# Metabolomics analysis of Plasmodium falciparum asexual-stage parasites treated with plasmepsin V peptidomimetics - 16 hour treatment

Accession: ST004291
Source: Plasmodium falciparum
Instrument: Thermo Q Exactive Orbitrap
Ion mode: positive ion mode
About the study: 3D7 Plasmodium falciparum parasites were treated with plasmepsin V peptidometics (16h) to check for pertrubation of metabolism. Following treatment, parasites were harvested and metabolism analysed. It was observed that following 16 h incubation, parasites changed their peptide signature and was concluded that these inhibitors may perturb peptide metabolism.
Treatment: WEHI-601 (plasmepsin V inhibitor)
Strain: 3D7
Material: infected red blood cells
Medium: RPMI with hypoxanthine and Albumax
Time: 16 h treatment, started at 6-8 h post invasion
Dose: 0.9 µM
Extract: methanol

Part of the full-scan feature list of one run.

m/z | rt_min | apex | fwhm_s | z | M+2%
380.874 | 2.99 | 5.8e5 | 209 | - | -
234.077 | 3.55 | 5.3e5 | 15 | - | -
766.556 | 3.59 | 9.2e5 | 7 | 1 | -
880.503 | 3.59 | 5.3e5 | 14 | 1 | -
833.511 | 3.59 | 4.9e5 | 13 | - | -
882.517 | 3.61 | 4.9e5 | 15 | 1 | -
834.524 | 3.63 | 4.1e6 | 12 | 1 | -
838.555 | 3.63 | 3.5e6 | 12 | 1 | -
790.555 | 3.63 | 2.4e6 | 13 | 1 | -
810.525 | 3.63 | 1.8e6 | 12 | 1 | -
840.570 | 3.63 | 1.7e6 | 11 | 1 | 17
858.521 | 3.63 | 1.2e6 | 13 | 1 | -
792.570 | 3.63 | 1.2e6 | 9 | 1 | -
878.487 | 3.63 | 6.8e5 | 15 | - | -
794.587 | 3.63 | 6.1e5 | 11 | 1 | 17
786.525 | 3.63 | 5.2e5 | 9 | - | -
862.553 | 3.63 | 5.0e5 | 10 | 1 | -
812.541 | 3.64 | 1.0e7 | 12 | 1 | 24
836.539 | 3.64 | 4.0e6 | 12 | 1 | -
788.540 | 3.64 | 1.6e6 | 13 | 1 | -
856.505 | 3.64 | 1.5e6 | 13 | 1 | -
832.508 | 3.64 | 1.0e6 | 13 | - | -
860.537 | 3.64 | 9.2e5 | 13 | 1 | -
762.522 | 3.64 | 6.5e5 | 12 | - | -
904.588 | 3.64 | 6.1e5 | 10 | 1 | -
90.282 | 3.64 | 5.8e5 | 11 | - | -
784.509 | 3.64 | 5.4e5 | 10 | 1 | -
660.555 | 3.70 | 1.6e6 | 8 | 1 | -
640.584 | 3.70 | 1.6e6 | 6 | 1 | 8
634.538 | 3.70 | 1.4e6 | 9 | 1 | -
648.626 | 3.70 | 8.1e5 | 8 | 1 | -
632.524 | 3.70 | 5.6e5 | 7 | 1 | -
617.509 | 3.70 | 4.4e5 | 7 | 1 | -
612.554 | 3.72 | 3.3e6 | 7 | 1 | -
638.570 | 3.72 | 3.1e6 | 8 | 1 | -
636.554 | 3.72 | 2.3e6 | 8 | 1 | -
610.539 | 3.72 | 1.1e6 | 8 | 1 | -
662.569 | 3.72 | 1.0e6 | 9 | 1 | 26
658.539 | 3.72 | 1.0e6 | 6 | 1 | -
686.569 | 3.72 | 5.2e5 | 7 | 1 | -
643.526 | 3.72 | 4.9e5 | 7 | 1 | -
646.612 | 3.73 | 6.8e5 | 8 | 1 | -
538.519 | 3.73 | 5.3e5 | 8 | 1 | -
663.451 | 3.73 | 5.0e5 | 8 | 1 | -
832.581 | 3.75 | 9.6e5 | 20 | 1 | -
680.475 | 3.75 | 8.6e5 | 7 | 1 | -
950.799 | 3.75 | 7.8e5 | 11 | 1 | -
778.576 | 3.76 | 9.0e5 | 13 | - | -
769.553 | 3.76 | 6.9e5 | 22 | - | -
751.546 | 3.76 | 6.2e5 | 16 | - | -
776.552 | 3.76 | 5.0e5 | 27 | - | -
810.597 | 3.78 | 1.0e7 | 22 | 1 | -
807.569 | 3.78 | 2.7e6 | 20 | - | -
834.597 | 3.78 | 2.4e6 | 17 | 1 | -
836.611 | 3.78 | 2.2e6 | 17 | 1 | -
813.615 | 3.78 | 1.7e6 | 19 | - | -
794.602 | 3.78 | 9.5e5 | 16 | 1 | -
744.547 | 3.78 | 9.3e5 | 19 | - | -
830.564 | 3.78 | 7.0e5 | 14 | 1 | -
87.511 | 3.78 | 5.7e5 | 7 | - | -
796.584 | 3.78 | 5.4e5 | 6 | - | -
816.642 | 3.78 | 5.3e5 | 6 | - | -
808.582 | 3.80 | 9.0e6 | 20 | 1 | -
780.547 | 3.80 | 4.3e6 | 33 | - | -
741.523 | 3.80 | 9.8e5 | 25 | - | -
766.528 | 3.81 | 1.7e6 | 26 | - | -
804.549 | 3.81 | 9.4e5 | 20 | 1 | -
764.518 | 3.81 | 8.6e5 | 21 | 1 | -
782.566 | 3.83 | 1.8e7 | 27 | 1 | -
750.540 | 3.83 | 1.2e6 | 22 | - | -
775.602 | 3.83 | 1.0e6 | 19 | 1 | -
86.952 | 3.83 | 9.7e5 | 26 | - | -
747.572 | 3.83 | 6.9e5 | 15 | - | -
814.622 | 3.83 | 6.7e5 | 19 | 1 | -
743.536 | 3.83 | 5.2e5 | 22 | - | -
89.842 | 3.83 | 4.9e5 | 13 | - | -
786.597 | 3.84 | 2.5e7 | 25 | 1 | -
788.612 | 3.84 | 1.9e7 | 26 | 1 | 13
87.176 | 3.84 | 8.7e5 | 22 | - | -
738.502 | 3.84 | 7.7e5 | 19 | 1 | -
744.592 | 3.84 | 7.3e5 | 28 | 1 | -
838.625 | 3.84 | 7.1e5 | 18 | - | -
87.063 | 3.84 | 4.9e5 | 9 | - | -
87.735 | 3.84 | 4.6e5 | 10 | - | -
760.582 | 3.86 | 6.2e7 | 27 | 1 | 16
758.567 | 3.86 | 3.7e7 | 25 | 1 | -
784.581 | 3.86 | 1.8e7 | 22 | 1 | -
812.611 | 3.86 | 4.2e6 | 18 | - | -
756.550 | 3.86 | 2.5e6 | 31 | 1 | -
740.518 | 3.86 | 2.2e6 | 26 | - | -
752.556 | 3.86 | 1.9e6 | 24 | 1 | -
768.542 | 3.86 | 1.4e6 | 18 | - | -
87.400 | 3.86 | 1.3e6 | 20 | - | -
772.578 | 3.86 | 1.2e6 | 22 | 1 | -
716.516 | 3.86 | 1.1e6 | 23 | 1 | -
767.531 | 3.86 | 9.9e5 | 23 | - | -
87.624 | 3.86 | 9.2e5 | 24 | - | -
724.526 | 3.86 | 7.1e5 | 29 | 1 | -
770.561 | 3.86 | 6.6e5 | 17 | 1 | -
90.066 | 3.86 | 4.8e5 | 23 | - | -
735.571 | 3.87 | 5.2e6 | 26 | 1 | -
806.566 | 3.87 | 4.6e6 | 22 | - | -
732.551 | 3.87 | 3.1e6 | 26 | - | -
781.551 | 3.87 | 2.5e6 | 27 | - | -
718.534 | 3.87 | 2.2e6 | 30 | 1 | -
742.525 | 3.87 | 1.0e6 | 21 | - | -
791.625 | 3.87 | 5.7e5 | 26 | - | -
768.593 | 3.87 | 5.4e5 | 27 | - | -
774.598 | 3.89 | 2.1e6 | 22 | - | -
796.616 | 3.89 | 7.3e5 | 27 | - | -
746.560 | 3.92 | 1.9e6 | 26 | - | -
706.535 | 3.92 | 9.3e5 | 24 | - | -
720.545 | 3.92 | 8.5e5 | 24 | - | -
632.199 | 3.92 | 6.8e5 | 6 | - | -
734.567 | 3.93 | 1.1e7 | 29 | - | -
733.555 | 3.93 | 1.4e6 | 29 | - | -
649.911 | 3.93 | 7.4e5 | 5 | - | -
631.998 | 3.93 | 6.8e5 | 12 | 2 | -
650.111 | 3.93 | 5.1e5 | 7 | - | -
811.668 | 3.95 | 1.7e6 | 34 | 1 | -
627.898 | 3.95 | 8.0e5 | 10 | - | -
748.577 | 3.95 | 7.7e5 | 23 | - | -
656.303 | 3.95 | 6.9e5 | 11 | - | -
649.808 | 3.96 | 7.7e5 | 19 | - | -
661.083 | 3.96 | 7.1e5 | 5 | 3 | -
645.607 | 3.96 | 6.4e5 | 4 | - | -
651.409 | 3.96 | 5.8e5 | 16 | - | -
658.914 | 3.98 | 9.9e5 | 12 | - | -
662.816 | 3.98 | 7.8e5 | 18 | - | -
623.295 | 3.98 | 6.1e5 | 18 | - | -
649.508 | 3.98 | 5.6e5 | 9 | 2 | -
671.201 | 3.98 | 5.4e5 | 6 | - | -
279.159 | 3.98 | 4.7e5 | 21 | - | -
641.742 | 3.98 | 4.7e5 | 10 | - | -
267.171 | 3.99 | 3.1e6 | 16 | 1 | -
667.519 | 3.99 | 9.1e5 | 19 | - | -
690.654 | 3.99 | 8.5e5 | 14 | - | -
658.314 | 3.99 | 7.3e5 | 17 | - | -
665.975 | 3.99 | 7.2e5 | 20 | - | -
675.758 | 3.99 | 6.1e5 | 21 | - | -
705.220 | 3.99 | 5.6e5 | 16 | - | -
715.003 | 3.99 | 5.3e5 | 5 | - | -
813.006 | 3.99 | 4.5e5 | 10 | - | -
813.682 | 4.01 | 5.8e6 | 53 | 1 | -
632.398 | 4.01 | 9.4e5 | 8 | - | -
661.305 | 4.01 | 8.7e5 | 15 | - | -
653.912 | 4.01 | 8.6e5 | 10 | - | -
640.804 | 4.01 | 7.5e5 | 16 | - | -
685.230 | 4.01 | 6.6e5 | 18 | - | -
680.759 | 4.01 | 5.7e5 | 11 | - | -
730.588 | 4.01 | 5.6e5 | 15 | - | -
646.519 | 4.01 | 5.4e5 | 13 | 3 | -
680.926 | 4.01 | 5.3e5 | 11 | - | -
641.628 | 4.01 | 5.1e5 | 10 | - | -
644.498 | 4.01 | 5.1e5 | 18 | - | -
632.492 | 4.01 | 4.5e5 | 9 | - | -
641.003 | 4.02 | 1.4e6 | 8 | 2 | -
663.017 | 4.02 | 1.2e6 | 7 | - | -
785.651 | 4.02 | 9.2e5 | 43 | - | -
695.324 | 4.02 | 7.6e5 | 15 | - | -
705.111 | 4.02 | 6.8e5 | 5 | - | -
739.575 | 4.02 | 6.1e5 | 9 | - | -
636.308 | 4.02 | 6.1e5 | 18 | - | -
612.387 | 4.02 | 5.5e5 | 18 | - | -
693.635 | 4.02 | 5.3e5 | 19 | - | -
640.222 | 4.02 | 5.1e5 | 12 | - | -
667.818 | 4.02 | 4.4e5 | 20 | - | -
656.189 | 4.02 | 4.4e5 | 23 | 3 | -
645.506 | 4.04 | 1.2e6 | 8 | - | -
667.319 | 4.04 | 1.1e6 | 4 | - | -
623.194 | 4.04 | 1.1e6 | 8 | - | -
787.666 | 4.04 | 9.6e5 | 103 | - | -
636.502 | 4.04 | 9.2e5 | 18 | - | -
656.413 | 4.04 | 9.1e5 | 22 | - | -
644.406 | 4.04 | 8.0e5 | 18 | - | -
671.624 | 4.04 | 7.7e5 | 16 | - | -
720.007 | 4.04 | 7.5e5 | 11 | - | -
685.653 | 4.04 | 7.0e5 | 6 | - | -
651.186 | 4.04 | 5.9e5 | 9 | 3 | -
619.092 | 4.04 | 5.7e5 | 8 | - | -
680.873 | 4.04 | 5.6e5 | 11 | - | -
640.313 | 4.04 | 5.4e5 | 15 | - | -
672.422 | 4.04 | 5.3e5 | 14 | - | -
752.720 | 4.04 | 5.3e5 | 12 | - | -
698.038 | 4.04 | 5.2e5 | 11 | - | -
640.404 | 4.04 | 4.9e5 | 21 | - | -
618.791 | 4.04 | 4.8e5 | 4 | - | -
780.235 | 4.04 | 4.7e5 | 12 | - | -
680.329 | 4.04 | 4.6e5 | 20 | - | -
654.012 | 4.06 | 1.5e6 | 11 | - | -
680.427 | 4.06 | 1.3e6 | 6 | 1 | -
654.412 | 4.06 | 1.2e6 | 7 | - | -
701.557 | 4.06 | 1.1e6 | 30 | 1 | -
671.823 | 4.06 | 9.8e5 | 14 | - | -
661.194 | 4.06 | 9.8e5 | 8 | - | -
649.708 | 4.06 | 9.8e5 | 10 | - | -
645.407 | 4.06 | 9.2e5 | 19 | - | -
705.583 | 4.06 | 8.4e5 | 42 | - | -
666.086 | 4.06 | 8.2e5 | 15 | - | -
684.930 | 4.06 | 8.2e5 | 19 | 2 | -
676.223 | 4.06 | 8.1e5 | 8 | - | -
663.119 | 4.06 | 8.0e5 | 12 | - | -
641.404 | 4.06 | 7.7e5 | 16 | - | -
685.030 | 4.06 | 7.7e5 | 10 | - | -
648.408 | 4.06 | 7.6e5 | 16 | - | -
685.132 | 4.06 | 6.9e5 | 12 | - | -
744.353 | 4.06 | 6.6e5 | 7 | - | -
627.597 | 4.06 | 6.4e5 | 17 | - | -
676.127 | 4.06 | 6.3e5 | 10 | - | -
641.302 | 4.06 | 6.0e5 | 13 | - | -
627.796 | 4.06 | 6.0e5 | 9 | - | -
813.127 | 4.06 | 5.7e5 | 8 | - | -
631.898 | 4.06 | 5.5e5 | 16 | - | -
671.525 | 4.06 | 5.5e5 | 10 | - | -
680.728 | 4.06 | 5.5e5 | 10 | - | -
730.708 | 4.06 | 5.3e5 | 7 | - | -
646.741 | 4.06 | 5.3e5 | 11 | - | -
807.880 | 4.06 | 5.2e5 | 6 | - | -
663.412 | 4.06 | 4.9e5 | 10 | - | -
665.862 | 4.06 | 4.8e5 | 13 | 3 | -
824.262 | 4.06 | 4.8e5 | 14 | - | -
752.469 | 4.06 | 4.5e5 | 11 | - | -
662.919 | 4.07 | 1.4e6 | 6 | - | -
695.436 | 4.07 | 1.1e6 | 8 | - | -
685.541 | 4.07 | 9.7e5 | 11 | 3 | -
658.615 | 4.07 | 7.9e5 | 12 | - | -
676.422 | 4.07 | 7.3e5 | 18 | - | -
758.099 | 4.07 | 6.9e5 | 12 | - | -
785.490 | 4.07 | 6.7e5 | 8 | - | -
675.870 | 4.07 | 6.0e5 | 12 | - | -
664.417 | 4.07 | 5.9e5 | 16 | - | -
702.741 | 4.07 | 5.8e5 | 9 | - | -
700.215 | 4.07 | 5.5e5 | 18 | 3 | -
700.769 | 4.07 | 5.4e5 | 9 | - | -
654.512 | 4.07 | 5.3e5 | 6 | - | -
660.417 | 4.07 | 5.2e5 | 14 | - | -
725.122 | 4.07 | 4.5e5 | 13 | - | -
749.583 | 4.07 | 4.5e5 | 22 | - | -
636.902 | 4.07 | 4.4e5 | 7 | - | -
654.212 | 4.09 | 1.2e6 | 11 | 2 | -
645.208 | 4.09 | 1.1e6 | 10 | - | -
632.304 | 4.09 | 1.1e6 | 13 | - | -
654.112 | 4.09 | 1.0e6 | 10 | - | -
667.420 | 4.09 | 8.7e5 | 23 | - | -
640.494 | 4.09 | 8.1e5 | 11 | - | -
654.314 | 4.09 | 8.0e5 | 10 | - | -
710.001 | 4.09 | 7.5e5 | 5 | - | -
649.610 | 4.09 | 7.3e5 | 10 | - | -
690.434 | 4.09 | 7.2e5 | 6 | 3 | -
641.104 | 4.09 | 7.0e5 | 20 | - | -
689.432 | 4.09 | 6.8e5 | 9 | - | -
695.659 | 4.09 | 6.7e5 | 12 | - | -
685.765 | 4.09 | 6.5e5 | 17 | - | -
627.697 | 4.09 | 6.3e5 | 7 | - | -
774.484 | 4.09 | 6.1e5 | 6 | - | -
670.865 | 4.09 | 6.0e5 | 18 | - | -
620.390 | 4.09 | 6.0e5 | 6 | - | -
636.849 | 4.09 | 5.9e5 | 18 | - | -
698.239 | 4.09 | 5.8e5 | 7 | - | -
684.730 | 4.09 | 5.7e5 | 6 | - | -
729.457 | 4.09 | 5.6e5 | 6 | 1 | -
710.223 | 4.09 | 5.6e5 | 12 | - | -
698.337 | 4.09 | 5.3e5 | 12 | - | -
768.977 | 4.09 | 5.0e5 | 6 | - | -
662.717 | 4.10 | 9.5e5 | 11 | 2 | -
667.121 | 4.10 | 7.8e5 | 15 | 2 | -
667.219 | 4.10 | 7.6e5 | 18 | 2 | -
693.934 | 4.10 | 6.7e5 | 15 | - | -
675.978 | 4.10 | 6.2e5 | 12 | - | -
840.643 | 4.10 | 6.0e5 | 4 | - | -
698.441 | 4.10 | 5.8e5 | 11 | - | -
700.104 | 4.10 | 5.0e5 | 13 | - | -
774.360 | 4.10 | 4.7e5 | 12 | 2 | -
802.250 | 4.10 | 4.6e5 | 7 | - | -
670.755 | 4.10 | 4.6e5 | 9 | 3 | -
689.333 | 4.12 | 1.3e6 | 4 | - | -
676.326 | 4.12 | 8.0e5 | 19 | - | -
684.829 | 4.12 | 7.6e5 | 11 | 2 | -
671.422 | 4.12 | 7.0e5 | 8 | 2 | -
623.395 | 4.12 | 6.7e5 | 17 | - | -
734.677 | 4.12 | 6.6e5 | 13 | - | -
729.681 | 4.12 | 6.4e5 | 11 | - | -
652.411 | 4.12 | 6.2e5 | 11 | - | -
648.226 | 4.12 | 6.2e5 | 12 | - | -
700.330 | 4.12 | 6.1e5 | 10 | - | -
730.579 | 4.12 | 6.0e5 | 32 | - | -
744.130 | 4.12 | 5.8e5 | 6 | 3 | -
780.111 | 4.12 | 5.8e5 | 8 | - | -
672.023 | 4.12 | 5.8e5 | 17 | - | -
757.971 | 4.12 | 4.6e5 | 12 | - | -
338.341 | 4.13 | 1.3e6 | 56 | - | -
675.541 | 4.13 | 1.2e6 | 26 | 1 | -
640.905 | 4.13 | 1.2e6 | 9 | - | -
690.550 | 4.13 | 9.7e5 | 19 | - | -
676.228 | 4.13 | 9.5e5 | 7 | - | -
658.713 | 4.13 | 7.8e5 | 20 | - | -
632.201 | 4.13 | 7.3e5 | 12 | - | -
695.550 | 4.13 | 6.8e5 | 19 | - | -
705.443 | 4.13 | 6.5e5 | 6 | - | -
628.304 | 4.13 | 6.1e5 | 9 | - | -
668.419 | 4.13 | 5.6e5 | 7 | - | -
693.835 | 4.13 | 5.6e5 | 18 | - | -
695.770 | 4.13 | 5.6e5 | 14 | - | -
628.215 | 4.13 | 5.0e5 | 11 | - | -
641.206 | 4.13 | 4.9e5 | 13 | - | -
840.520 | 4.13 | 4.4e5 | 15 | - | -
658.514 | 4.15 | 1.1e6 | 16 | - | -
731.604 | 4.15 | 1.1e6 | 33 | - | -
636.401 | 4.15 | 1.1e6 | 20 | - | -
671.722 | 4.15 | 8.2e5 | 14 | - | -
663.316 | 4.15 | 7.8e5 | 15 | - | -
636.702 | 4.15 | 7.4e5 | 11 | - | -
644.315 | 4.15 | 7.2e5 | 5 | - | -
690.322 | 4.15 | 7.0e5 | 7 | - | -
670.978 | 4.15 | 6.0e5 | 15 | - | -
627.995 | 4.15 | 5.5e5 | 7 | - | -
651.298 | 4.15 | 5.4e5 | 6 | - | -
707.539 | 4.15 | 5.1e5 | 28 | - | -
724.897 | 4.15 | 4.8e5 | 10 | - | -
715.003 | 4.15 | 4.4e5 | 6 | - | -
658.415 | 4.16 | 9.4e5 | 15 | - | -
645.307 | 4.16 | 7.9e5 | 15 | - | -
686.430 | 4.16 | 5.9e5 | 10 | - | -
636.220 | 4.16 | 5.9e5 | 4 | - | -
660.972 | 4.16 | 5.5e5 | 7 | - | -
675.924 | 4.16 | 5.5e5 | 9 | - | -
749.358 | 4.16 | 4.9e5 | 9 | - | -
694.035 | 4.16 | 4.7e5 | 6 | - | -
835.145 | 4.16 | 4.5e5 | 6 | - | -
747.091 | 4.16 | 4.4e5 | 12 | - | -
656.324 | 4.18 | 5.9e5 | 7 | - | -
685.655 | 4.18 | 5.9e5 | 11 | - | -
689.556 | 4.19 | 7.9e5 | 31 | - | -
645.106 | 4.19 | 5.9e5 | 17 | - | -
649.510 | 4.19 | 5.7e5 | 6 | 2 | -
648.318 | 4.19 | 5.4e5 | 15 | - | -
652.501 | 4.19 | 5.3e5 | 12 | - | -
624.486 | 4.19 | 4.4e5 | 6 | - | -
703.573 | 4.21 | 6.9e6 | 37 | 1 | -
700.440 | 4.21 | 7.3e5 | 22 | - | -
724.673 | 4.21 | 4.4e5 | 5 | - | -
680.629 | 4.23 | 6.2e5 | 6 | - | -
710.424 | 4.23 | 5.8e5 | 16 | - | -
658.815 | 4.23 | 4.4e5 | 16 | - | -
628.394 | 4.24 | 7.3e5 | 8 | - | -
652.320 | 4.24 | 5.6e5 | 16 | - | -
667.917 | 4.24 | 5.3e5 | 19 | - | -
632.101 | 4.26 | 5.0e5 | 5 | - | -
725.556 | 4.27 | 9.3e5 | 38 | - | -
552.402 | 4.27 | 8.0e5 | 19 | - | -
636.601 | 4.27 | 5.9e5 | 22 | - | -
676.030 | 4.27 | 4.7e5 | 7 | - | -
207.159 | 4.29 | 1.7e7 | 13 | 1 | 2
229.141 | 4.29 | 2.2e6 | 12 | - | -
448.341 | 4.29 | 6.2e5 | 17 | 1 | -
430.378 | 4.29 | 5.2e5 | 22 | - | -
650.108 | 4.29 | 4.6e5 | 4 | - | -
224.185 | 4.30 | 1.0e7 | 13 | 1 | -
151.096 | 4.30 | 9.2e5 | 15 | - | -
450.357 | 4.30 | 6.8e5 | 16 | 1 | -
426.357 | 4.35 | 1.1e7 | 19 | 1 | -
428.372 | 4.35 | 8.1e6 | 19 | 1 | -
546.352 | 4.35 | 1.7e6 | 17 | 1 | -
414.357 | 4.35 | 1.2e6 | 18 | 1 | -
768.545 | 4.35 | 5.4e5 | 48 | - | -
400.341 | 4.36 | 1.1e7 | 17 | - | -
524.370 | 4.36 | 7.2e6 | 17 | 1 | 7
522.355 | 4.36 | 2.7e6 | 16 | 1 | -
424.341 | 4.36 | 2.4e6 | 17 | 1 | -
544.337 | 4.36 | 8.3e5 | 16 | 1 | -
398.325 | 4.36 | 6.1e5 | 14 | 1 | -
645.407 | 4.36 | 5.7e5 | 6 | - | -
510.355 | 4.38 | 6.3e5 | 15 | 1 | -
726.558 | 4.38 | 5.2e5 | 28 | 1 | -
422.325 | 4.38 | 4.8e5 | 15 | - | -
254.102 | 4.38 | 4.7e5 | 10 | - | -
401.344 | 4.41 | 2.8e6 | 18 | 1 | -
518.321 | 4.41 | 2.0e6 | 15 | 1 | -
520.339 | 4.41 | 1.2e6 | 16 | 1 | -
480.344 | 4.41 | 7.3e5 | 15 | 1 | -
386.325 | 4.41 | 5.5e5 | 14 | 1 | -
194.081 | 4.41 | 5.0e5 | 12 | - | -
496.339 | 4.43 | 7.2e6 | 14 | 1 | 5
466.328 | 4.43 | 8.0e5 | 15 | 1 | -
835.666 | 4.44 | 7.6e5 | 35 | - | -
372.310 | 4.49 | 6.1e5 | 12 | 1 | -
315.133 | 4.49 | 4.7e5 | 9 | - | -
768.539 | 4.52 | 4.4e5 | 11 | - | -
453.844 | 4.58 | 4.4e5 | 10 | - | -
276.727 | 4.60 | 6.4e5 | 6 | 2 | -
340.259 | 4.61 | 2.8e7 | 6 | 2 | -
679.509 | 4.61 | 7.8e6 | 6 | 1 | 10
351.250 | 4.61 | 5.8e6 | 6 | 2 | -
701.492 | 4.61 | 2.4e6 | 6 | 1 | 8
696.536 | 4.61 | 1.1e6 | 6 | 1 | -
242.102 | 4.61 | 7.1e5 | 6 | - | -
256.117 | 4.61 | 6.8e5 | 6 | - | -
453.343 | 4.63 | 4.1e7 | 4 | 1 | 4
475.325 | 4.63 | 1.1e7 | 4 | 1 | 5
470.369 | 4.63 | 8.5e6 | 4 | 1 | 5
